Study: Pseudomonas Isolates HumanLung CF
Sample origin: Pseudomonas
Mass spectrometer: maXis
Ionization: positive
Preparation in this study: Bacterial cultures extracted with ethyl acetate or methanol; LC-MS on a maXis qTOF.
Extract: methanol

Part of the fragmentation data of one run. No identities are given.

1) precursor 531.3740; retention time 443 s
123.1116:70 140.0690:72 192.0854:75 252.9592:68 261.1256:77 287.6980:100 311.2146:75 367.2115:77 368.2265:79 393.1837:60 403.1927:63 442.1010:75 462.9039:60 486.9506:84 487.3678:70 492.0529:67 512.4171:70 528.7788:65

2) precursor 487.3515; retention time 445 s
152.1672:75 161.9613:71 179.1455:96 225.7687:69 232.2304:73 237.1931:88 246.0728:98 253.0636:78 253.1523:75 328.2305:69 328.9988:75 344.9265:75 379.3285:84 386.4496:80 397.0355:82 441.0599:75 464.0643:100 475.4060:78 484.2627:92 485.3010:98

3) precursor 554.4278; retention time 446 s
102.0916:27 105.0647:26 133.0839:23 243.1259:21 265.9581:21 283.2627:100 284.2643:26 339.1125:21 340.3223:80 341.3235:37 347.2179:25 351.8718:21 366.3391:21 372.4464:21 378.6859:22 417.8876:30 421.2035:25 482.9895:29 483.2388:24 492.7506:21 507.1967:21 519.9578:23 537.2592:20 538.7546:27 551.3514:44 551.8481:25 552.3607:31 552.4015:23

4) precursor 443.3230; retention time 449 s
114.0497:39 166.0871:44 220.0974:47 262.9166:38 264.9628:40 268.9780:48 287.9615:39 288.1270:39 298.2490:38 301.2530:43 303.2317:56 311.2534:43 311.3001:46 317.1257:45 323.2354:38 328.6959:43 329.8694:39 351.7001:37 369.1280:45 377.9734:38 379.7511:37 383.2334:37 387.2208:37 401.7797:40 440.4252:38 441.2672:100 441.2965:63 441.7646:75

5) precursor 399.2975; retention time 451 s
100.0775:31 109.1003:42 136.9308:88 149.1341:35 152.1035:31 154.9387:38 155.1047:45 161.9589:32 179.9732:40 192.9587:52 199.0726:42 207.1457:39 285.2398:37 293.1748:58 335.3308:34 365.3459:42 370.7469:31 377.9040:32 378.2449:33 378.7467:97 379.2554:100 379.7487:67 380.2439:35 382.1086:39 387.7520:40 397.2321:62 397.3134:35 397.3808:35

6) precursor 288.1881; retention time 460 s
106.9437:12 128.9668:11 129.0369:12 144.0992:10 146.0599:22 147.0676:13 148.0722:8 162.0557:11 175.0627:53 176.0706:9 177.0670:11 179.0664:11 186.0523:26 186.1077:13 188.0706:26 189.0760:11 192.1855:11 196.0277:9 200.0713:10 220.9332:18 235.8289:9 241.2101:8 273.2146:10 285.9570:13 286.1421:10 286.1796:100 286.3115:14

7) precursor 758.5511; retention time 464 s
107.9625:8 120.9710:11 133.0822:8 147.0061:7 167.9893:11 177.1092:8 184.0736:100 185.0829:7 185.9963:10 226.0206:9 226.9549:7 265.9686:8 319.0323:9 328.2243:10 338.9632:7 403.2379:10 440.1884:7 476.2192:10 480.2355:8 490.7576:7 623.7739:7 652.1376:10 675.6642:10 702.0361:8 719.4565:7 754.5193:8 756.5024:7 756.5752:8

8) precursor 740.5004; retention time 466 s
97.0965:22 120.9659:79 122.1074:26 138.9742:30 151.1484:22 164.0079:100 265.2487:24 345.2715:21 378.3280:38 379.3357:30 389.2297:23 470.3366:22 549.4777:21 550.0891:22 575.5060:29 577.4697:24 577.5211:73 578.5182:53 578.6093:23 579.5234:22 603.5342:37 650.9697:33 697.4761:22 709.2565:24 735.0124:21 737.4744:28 738.0202:26 738.5042:57

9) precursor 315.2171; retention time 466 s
83.9386:47 87.0422:37 108.9427:37 132.0422:37 141.8436:40 141.9882:40 146.0933:48 147.8300:41 162.0505:45 170.0939:37 175.0593:44 185.9936:38 186.9854:47 187.2222:42 188.0688:81 189.0727:55 196.9201:44 197.1184:37 213.9949:42 245.0634:39 258.1640:45 289.0473:54 296.3343:100 311.7038:37 312.2627:39 313.2050:48 313.2327:48 313.3610:43

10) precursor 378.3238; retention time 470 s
92.9056:80 128.1026:67 136.9315:67 175.9591:69 177.1197:74 179.9725:95 197.9768:74 210.9638:89 211.0592:82 214.7902:98 229.1002:100 249.9592:74 258.2565:93 275.9348:83 289.9171:72 295.1949:96 313.2195:76 321.2148:83 323.2218:67 331.2267:87 338.3553:72 345.2527:76 363.2426:69 364.3280:96 376.1737:70 376.2715:93

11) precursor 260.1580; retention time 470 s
109.8751:18 138.0304:17 143.9987:16 147.0705:20 160.0177:17 160.0505:14 171.1360:14 175.0611:100 176.0647:30 176.0884:18 188.0681:14 189.0849:15 204.0960:12 212.9917:19 257.2694:19 257.7451:19 257.9464:12 258.1031:12 258.1495:17 258.2725:12

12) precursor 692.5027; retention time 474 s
120.8571:4 135.0047:4 137.1348:4 239.2355:7 282.2798:6 313.2733:4 454.2856:4 549.0108:4 549.4837:28 550.3170:4 550.4941:15 551.5012:100 552.5043:38 553.2617:3 553.5098:13 554.5130:3 591.8601:3 690.5117:9

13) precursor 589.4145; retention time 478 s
111.9603:79 118.0844:91 214.0794:90 239.0886:74 284.6965:74 305.2638:57 317.3607:64 395.2113:60 406.9105:72 421.1903:71 429.8921:91 441.5005:100 496.7800:62 505.8506:79 545.1535:62 558.3430:86 573.3945:71 585.1755:60 587.2423:62 587.4817:66

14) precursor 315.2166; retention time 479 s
106.8902:45 115.8464:53 130.9948:61 134.9088:44 162.0987:54 170.0966:53 175.0611:59 187.1025:58 188.0742:78 198.0891:44 198.9469:46 211.0912:59 216.0930:53 230.8839:42 245.0728:54 247.0392:51 257.1835:98 296.3274:79 298.3428:42 313.1753:100 313.2115:74 313.2746:59 313.3537:78

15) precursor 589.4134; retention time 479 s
145.0873:49 190.1166:45 222.0211:45 304.2621:100 305.2676:36 335.2808:53 337.8324:37 345.2679:45 378.7488:57 463.8346:49 481.2523:36 510.7674:40 531.3509:38 544.3779:54 552.1539:49 574.1810:44 586.4181:42 587.3629:36

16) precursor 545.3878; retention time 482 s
158.9576:90 207.0863:69 211.1318:77 223.1493:69 247.2020:85 253.7742:75 271.9536:79 293.1860:88 294.1783:79 300.2017:87 313.2059:73 320.9191:77 325.9576:85 332.0244:79 357.2346:79 379.2526:88 406.9509:81 412.7192:81 433.0749:75 449.2187:92 452.1757:96 471.7232:100 487.3216:79 498.4989:100 509.4733:67 515.3648:67 539.0339:67 540.4577:69

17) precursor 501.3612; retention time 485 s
123.9748:65 127.1453:84 137.0669:95 154.1478:72 157.0568:93 193.9634:86 198.1845:100 218.9516:79 229.9056:100 255.9377:69 333.1133:81 377.7470:83 378.7438:96 411.2736:67 420.2848:84 429.2040:91 431.1932:60 435.1648:86 436.1657:65 437.2260:72 457.1869:67 457.2251:79 460.8616:69 485.3467:78 499.0050:71 499.3429:60

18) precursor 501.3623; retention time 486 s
139.0729:82 194.0963:80 267.1286:71 273.0343:100 291.2336:89 311.1914:64 313.1637:71 313.2024:78 320.8585:80 321.2150:60 347.8499:76 378.2419:93 378.7470:96 379.2642:64 385.1928:98 395.2194:65 457.2674:73 462.2635:76 466.3789:60 475.2172:78 485.1892:75

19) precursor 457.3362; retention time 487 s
161.9617:41 188.0750:63 226.8379:46 228.8924:47 256.1058:38 313.2124:54 315.1805:100 320.2024:48 335.8089:38 371.9405:52 413.9807:41 423.3733:42 438.3657:46 443.2451:46 455.2528:45 455.4160:27

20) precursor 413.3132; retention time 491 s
45.0489:86 205.9451:63 210.9668:71 215.1228:75 216.8891:69 228.9768:60 240.1048:68 245.0602:81 259.0759:63 259.9124:80 279.2734:75 282.1705:66 308.9696:57 337.3203:68 347.2411:63 368.4071:74 369.2344:60 369.8293:62 375.2675:65 377.2398:88 379.8064:68 381.3708:58 384.7668:81 391.7495:77 395.7531:57 397.3420:100 397.6515:85 407.4001:63

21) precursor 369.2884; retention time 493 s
166.8167:62 201.0602:55 232.9746:44 256.8835:41 259.2361:41 278.9676:44 281.1814:35 283.2411:70 287.0076:41 304.1445:63 304.8841:45 309.1971:43 317.1975:44 321.1148:47 321.8890:47 332.1546:50 346.2334:100 363.8688:47 367.2586:49 367.2891:47 367.3330:42

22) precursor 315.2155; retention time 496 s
111.8845:49 128.0105:47 145.0634:40 175.0631:81 176.0596:39 184.8909:46 188.0713:44 189.0768:85 201.0688:46 203.0912:48 216.0989:53 219.0574:56 239.2487:49 258.1833:46 262.0439:42 270.1518:38 281.1122:54 296.3340:100 300.8571:36 313.2145:87 313.3828:65

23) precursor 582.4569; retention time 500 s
102.0918:44 109.9188:20 176.9527:17 254.9351:16 268.2674:17 291.1582:23 311.2963:86 315.1944:19 325.2387:15 350.8503:20 365.9474:15 368.3540:100 369.3624:37 370.3532:16 406.2758:17 410.7237:16 416.3034:21 423.4958:18 437.7032:19 468.1505:15 488.9294:17 492.1597:15 513.2697:15 536.4302:14 548.2044:14 569.3174:15 579.3555:17 580.6778:17

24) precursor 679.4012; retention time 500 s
135.0080:86 173.0832:83 174.0321:66 177.1116:60 225.2283:66 247.2014:67 322.2421:84 323.2108:84 336.8487:95 379.2439:100 401.2400:76 403.0097:84 420.0591:71 441.0524:64 447.2376:64 483.2658:79 517.9506:64 552.8778:67 566.3682:79 571.8269:74 603.3931:78 613.3560:81 677.3453:66

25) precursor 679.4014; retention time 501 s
135.0034:54 161.0791:39 175.0917:45 227.8098:38 241.1602:38 269.1351:43 270.9761:40 287.1522:52 291.2194:51 302.1798:44 318.2505:56 353.2715:39 392.1470:43 425.2216:43 466.8298:53 472.7210:40 491.2554:49 492.0010:44 514.7992:45 517.0817:51 529.7367:40 536.8636:45 555.4495:51 613.3414:49 619.1898:39 630.8850:47 649.4009:64 677.4509:100

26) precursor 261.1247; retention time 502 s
131.0698:20 134.1608:22 144.0798:19 146.0594:28 146.0907:20 147.0663:20 148.0694:23 149.9348:28 157.0314:28 160.9857:19 174.0795:21 175.0624:100 175.0838:26 176.0632:42 187.0587:24 188.0654:23 194.0765:23 205.0778:18 210.1149:25 230.1463:18 258.2756:18 259.1162:35

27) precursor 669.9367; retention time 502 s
97.1023:52 133.0867:42 152.1528:46 166.0130:33 210.1091:34 221.1263:41 226.9397:35 264.9179:34 267.1151:34 298.1808:46 315.2263:41 323.1829:46 358.2387:33 377.2162:44 383.3820:41 466.3055:41 581.1432:39 588.5585:37 595.7634:34 598.2429:34 612.3316:37 623.0976:38 629.4165:36 658.9432:51 661.9511:37 667.4016:100 667.5794:34 667.9725:44

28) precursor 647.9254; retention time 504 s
133.0868:100 134.0872:64 140.0647:52 221.1302:55 285.0522:54 295.2060:47 309.1899:47 317.7008:67 373.8926:42 428.2924:46 463.2686:64 522.2757:46 539.8002:42 566.8376:47 588.9210:47 592.0445:73 601.9917:65 606.9719:49 636.9523:53 639.4053:64 639.4607:51 645.3793:36 645.4612:73 645.9757:64

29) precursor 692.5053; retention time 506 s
95.0851:3 98.1028:4 123.1229:3 164.1467:4 219.2130:4 220.2085:4 272.1564:4 280.2630:4 282.2779:7 311.2565:4 313.2706:5 313.3143:4 314.2721:3 403.7730:4 407.9620:4 436.2819:7 439.8372:4 454.2965:5 460.5270:3 523.1987:3 549.4855:77 549.5930:5 550.4907:31 551.5024:100 552.5052:39 553.5037:9 553.9029:4 690.5101:24

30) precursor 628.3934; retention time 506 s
133.0844:51 134.0871:42 166.1078:72 178.1166:47 184.8905:45 271.0775:54 297.1028:54 298.2219:54 359.3203:46 364.8406:44 366.2558:53 377.2007:49 388.2596:68 399.0489:54 422.8777:52 424.8974:49 462.1938:47 492.8751:49 511.8642:45 567.2682:54 605.9031:64 610.9338:52 617.9128:47 625.2897:53 625.6729:56 625.8770:54 625.9264:100 626.4341:98

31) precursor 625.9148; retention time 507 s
124.0786:49 133.0867:46 151.1506:45 161.1220:57 166.0925:53 219.9826:41 226.9516:43 256.2043:55 300.7321:47 319.0283:49 337.8344:49 341.2893:42 356.9179:49 378.2138:53 397.2464:40 502.0528:43 509.8763:40 544.3768:42 560.3184:43 617.3990:63 617.9128:66 618.4241:40 618.9916:48 619.3828:58 623.3547:46 623.3831:76 623.9023:58 623.9595:100

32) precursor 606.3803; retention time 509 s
133.0855:48 162.1186:29 183.2222:27 221.1351:25 262.9201:23 267.1605:30 292.0144:29 325.2243:29 333.1812:44 336.9984:25 344.2622:30 347.2629:30 348.1868:25 445.3754:23 495.8879:26 524.2642:26 528.7615:29 595.3965:41 595.9817:27 596.6085:30 596.8904:25 596.9244:30 603.3972:25 603.8624:30 603.9146:95 604.4178:100 604.4789:26 604.5422:27

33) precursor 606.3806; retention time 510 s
132.9857:20 133.0936:24 135.0889:21 177.1077:24 184.8932:21 216.9680:28 271.0874:23 276.1539:25 281.7492:26 309.6902:23 344.2496:21 363.2537:23 401.9399:22 419.2195:23 440.8644:22 477.1179:27 485.3533:21 493.5380:27 529.3154:23 543.3931:20 593.4246:21 595.4058:36 595.8997:49 596.4102:21 603.4009:52 603.4567:20 603.9091:56 604.4208:100

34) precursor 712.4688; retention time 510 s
109.0997:9 120.9705:6 135.1167:9 149.1296:14 164.0091:13 189.9791:7 201.1643:6 220.2129:6 230.9772:6 247.2390:6 265.2529:11 280.2617:8 311.2517:12 315.0390:6 393.0656:6 398.0995:6 481.3300:6 514.5237:6 550.4814:9 552.6112:6 567.2067:6 575.5034:100 576.5027:27 576.5826:6 577.5124:21 606.3882:6 649.4211:6 671.0268:6

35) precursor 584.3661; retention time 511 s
118.0972:39 133.0868:34 166.0896:43 216.7631:34 221.1382:33 232.1300:42 242.1625:34 245.1037:46 276.1596:36 301.0672:33 309.1952:48 311.2927:38 377.2144:38 388.2756:41 440.7352:40 458.3224:34 499.2039:45 503.9900:41 530.3921:33 537.9894:37 540.1284:33 548.8013:33 573.3878:100 573.8926:53 581.1722:43 581.4073:35 581.9041:89 582.4092:59

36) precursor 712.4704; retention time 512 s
67.0676:5 97.1027:6 107.0883:6 109.1026:8 121.1054:7 123.1176:10 125.0981:5 135.1182:11 149.1344:5 164.0052:12 209.1873:5 221.1412:5 247.2370:6 265.2565:6 280.2713:8 303.2081:5 311.2620:8 415.2245:5 418.9754:6 453.3732:7 549.4814:8 573.4786:6 575.5018:100 576.3375:5 576.5051:22 577.5125:10 632.9862:6 669.4327:7

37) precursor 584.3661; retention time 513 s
173.0702:28 199.0365:34 210.1156:34 245.0756:31 298.0160:27 333.1897:39 364.2672:29 366.7741:41 375.1940:33 395.7331:28 412.2901:35 423.0785:34 437.7368:38 438.8323:29 461.1979:31 461.7579:59 462.3867:35 540.0682:35 547.3758:36 559.3912:30 573.3652:31 573.3986:31 573.8978:36 574.3896:29 574.6428:27 581.8945:38 582.4066:100 582.4680:28

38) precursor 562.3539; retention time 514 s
133.0843:24 144.0750:33 220.9309:22 224.0533:23 232.1459:29 249.1040:26 265.1608:28 305.1547:26 309.0111:22 319.9601:41 410.8043:26 434.1718:29 439.2415:22 439.7452:24 455.3449:28 522.0978:28 526.8095:34 542.2387:25 551.3774:32 551.8807:27 552.9947:27 557.3455:23 559.3484:24 559.3813:63 559.8925:96 560.3914:100

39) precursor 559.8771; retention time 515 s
144.0774:100 199.1262:47 221.1410:51 225.9186:55 243.1480:42 269.2823:44 276.1554:62 304.1753:48 331.7009:58 344.2585:51 345.2598:53 357.3353:47 358.3139:47 366.2682:68 366.7815:43 386.2977:55 415.2525:53 421.2333:45 426.0137:65 438.0112:48 439.2541:70 439.7495:52 485.3369:45 516.7738:64 522.6890:43 538.2336:58 551.3783:43 551.8821:91

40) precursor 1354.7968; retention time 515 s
282.2796:15 309.1584:8 313.2772:13 339.3145:11 339.9673:8 340.3452:8 343.8710:7 513.1750:9 575.5042:52 576.5067:30 577.5168:100 578.5191:52 578.5883:7 579.5235:31 580.5051:8 675.2547:8 709.0539:8 713.4850:13 715.4926:10 716.5146:21 717.2265:8 717.5338:9 718.5343:72 719.5435:44 720.5413:13 736.4737:9 1016.6714:9 1043.4287:7

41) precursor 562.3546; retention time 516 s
127.1494:49 133.0877:39 134.0939:35 209.1928:47 221.1380:61 225.0786:36 232.1307:41 247.9026:38 260.1784:40 261.2290:40 262.9201:34 263.1266:36 275.1484:42 276.1527:40 289.1550:35 344.2511:40 350.0792:34 379.2283:43 428.7615:55 430.2749:49 501.3485:36 504.0967:34 532.3500:47 550.7696:45 551.8803:38 559.2683:38 559.4193:42 560.4053:100

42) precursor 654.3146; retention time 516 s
148.1154:8 161.1356:8 163.0142:7 189.1592:8 230.1893:7 283.1134:8 295.1063:7 337.0254:18 337.9853:7 382.3073:8 393.0893:22 394.0878:13 451.7303:8 463.3666:7 475.2072:7 479.9688:7 514.5190:8 525.1779:23 526.1772:16 563.7854:8 572.7740:8 581.2393:67 582.2444:13 637.1675:7 637.3030:100 638.3063:19 638.4741:8 639.3203:8

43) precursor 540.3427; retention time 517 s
137.1317:43 144.0797:47 166.0976:46 188.1055:38 210.1119:40 226.9576:37 278.2166:37 306.1531:37 347.1665:40 383.2144:39 387.7422:33 388.2831:45 404.8171:33 407.2067:58 411.9868:34 417.2377:46 417.7540:42 429.7675:46 459.3065:57 476.2315:34 498.5103:36 508.0134:42 521.2025:50 529.3610:49 529.8555:100 537.3489:73 537.8630:70 538.3898:82

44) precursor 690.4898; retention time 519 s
123.1174:4 136.1201:4 237.2200:5 239.2343:6 280.2596:9 282.2796:4 311.2635:5 313.2739:6 407.8296:3 549.4849:100 550.1644:3 550.4897:33 551.5001:58 552.4985:23 687.4688:3

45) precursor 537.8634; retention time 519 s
52.0213:33 141.1618:33 144.0825:32 188.0984:35 210.1165:51 232.1369:51 259.9411:30 269.2853:33 288.8711:29 294.3006:28 295.2025:35 312.3291:29 320.6761:38 344.2477:43 354.2129:32 356.1104:28 417.2298:31 439.2617:35 458.9402:37 463.2470:29 490.4311:32 498.4793:30 507.2605:31 529.3727:33 529.8714:32 530.3873:34 536.3306:43 537.8713:100

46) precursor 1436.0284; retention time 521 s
181.1598:7 313.2725:9 439.1870:10 447.2088:8 480.3145:6 498.2576:6 547.5763:7 550.4935:8 575.0773:8 575.5043:44 576.5065:20 577.5167:100 578.5281:25 579.5273:18 580.5107:8 603.5161:7 709.4788:7 712.4903:12 713.4860:7 715.5164:10 717.5266:7 718.5270:11 719.5443:7 742.6326:7 762.4996:7 869.5251:7 970.4205:9 1436.0432:14

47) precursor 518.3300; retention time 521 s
58.9578:9 119.0484:8 127.1517:9 168.0755:9 188.1009:22 254.1409:9 276.1557:8 278.2068:9 300.2218:10 314.8520:8 322.7425:7 344.2587:10 344.7488:9 345.2637:8 358.3254:7 364.2101:9 378.7366:8 382.9303:10 395.2257:13 395.7304:18 396.8897:8 410.8005:9 489.4797:10 507.8533:15 508.3652:12 515.3876:100 515.8632:40 516.3923:74

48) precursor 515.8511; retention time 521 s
144.0774:48 147.1291:47 175.1022:54 177.1104:56 207.1775:46 210.1178:57 216.9212:47 232.1278:100 238.8698:46 254.1550:67 278.7181:59 343.6867:44 345.3672:64 364.7343:47 367.2582:47 375.2055:45 389.2759:55 395.2208:85 411.8416:51 419.2210:53 442.2150:45 457.3047:60 475.2032:48 475.3464:51 507.3457:77 508.3372:51 508.8597:53 514.3332:59

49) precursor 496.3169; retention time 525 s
135.0034:45 139.1524:62 144.0798:60 166.0888:46 188.0942:46 226.9590:42 232.8802:42 243.1201:42 254.1415:100 254.2462:49 271.0808:44 276.1462:84 310.7275:49 316.9597:46 322.2386:45 343.3216:46 358.1182:49 373.2179:100 373.7181:73 377.2223:48 452.6783:49 478.4096:45 485.8363:57 486.8374:50 493.3082:50 494.3323:50 494.7278:44 494.7898:62

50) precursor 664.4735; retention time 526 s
135.1143:8 137.1281:7 139.0209:8 228.0711:7 239.2327:8 254.2476:9 282.2738:7 283.2441:8 303.2247:7 309.1766:8 317.0057:8 331.1938:7 377.4094:7 381.2931:10 383.2222:8 393.4207:8 395.3094:8 454.2672:9 457.2109:9 523.4661:100 524.4728:15 532.8323:10 537.3016:8 626.4346:7 646.4277:9 661.3821:12 661.5812:7 662.4599:8

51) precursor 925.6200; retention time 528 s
198.9942:6 248.0342:6 301.2096:16 302.2142:7 314.3153:7 321.9277:6 367.2884:9 380.2442:8 411.5023:7 485.9683:6 621.4741:7 647.4246:8 671.2224:9 675.9867:7 750.9946:6 789.9993:6 790.5110:7 790.9724:9 859.7994:6 882.1313:7 921.5599:6 921.7003:9 922.0109:100 922.6458:7 923.0230:29 923.1278:6 923.3335:6 924.0062:21
